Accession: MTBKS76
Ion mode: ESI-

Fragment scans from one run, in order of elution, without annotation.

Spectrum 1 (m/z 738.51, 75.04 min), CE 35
s (> 20 %): 279.14
m (5–20 %): 277.20,280.14,476.15

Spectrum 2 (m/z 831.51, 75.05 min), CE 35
s (> 20 %): 255.17,391.11,553.18
m (5–20 %): 241.09,277.23,392.10,413.16,554.35,571.13,572.14,575.04,728.22,729.15
w (≤ 5 %): 256.31

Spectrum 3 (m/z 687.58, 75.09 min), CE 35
s (> 20 %): 641.49,642.47

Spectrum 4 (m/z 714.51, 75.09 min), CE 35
s (> 20 %): 255.28,279.15
m (5–20 %): 277.14,280.22,452.27,699.52
w (≤ 5 %): 256.21,453.31,461.37,476.17,668.17

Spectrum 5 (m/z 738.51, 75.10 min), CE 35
s (> 20 %): 279.18,476.21
m (5–20 %): 277.28,280.28
w (≤ 5 %): 477.41,669.27

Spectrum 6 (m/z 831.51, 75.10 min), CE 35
s (> 20 %): 255.28,391.13,553.21,571.26,575.16
m (5–20 %): 241.11,256.32,277.28,297.02,413.12,554.33,711.20,728.86,815.30

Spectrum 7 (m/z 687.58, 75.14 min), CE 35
s (> 20 %): 641.50,642.52

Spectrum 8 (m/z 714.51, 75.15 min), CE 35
s (> 20 %): 255.22,279.19,452.25
m (5–20 %): 277.24,278.59,280.22
w (≤ 5 %): 256.22,453.25,458.78,476.24,667.15,668.78,669.62,699.54

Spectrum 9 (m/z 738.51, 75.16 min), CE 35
s (> 20 %): 279.20
m (5–20 %): 277.18,280.29,476.04,477.23
w (≤ 5 %): 458.14

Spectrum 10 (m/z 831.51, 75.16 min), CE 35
s (> 20 %): 255.19,391.26,553.23,554.24,575.11
m (5–20 %): 241.06,256.34,277.37,297.11,392.24,571.28,577.25,728.87,815.80

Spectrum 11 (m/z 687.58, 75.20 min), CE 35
s (> 20 %): 641.49,642.63

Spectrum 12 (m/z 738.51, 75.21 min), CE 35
s (> 20 %): 279.21
m (5–20 %): 277.28,280.22,476.14
w (≤ 5 %): 278.18,458.16,474.35
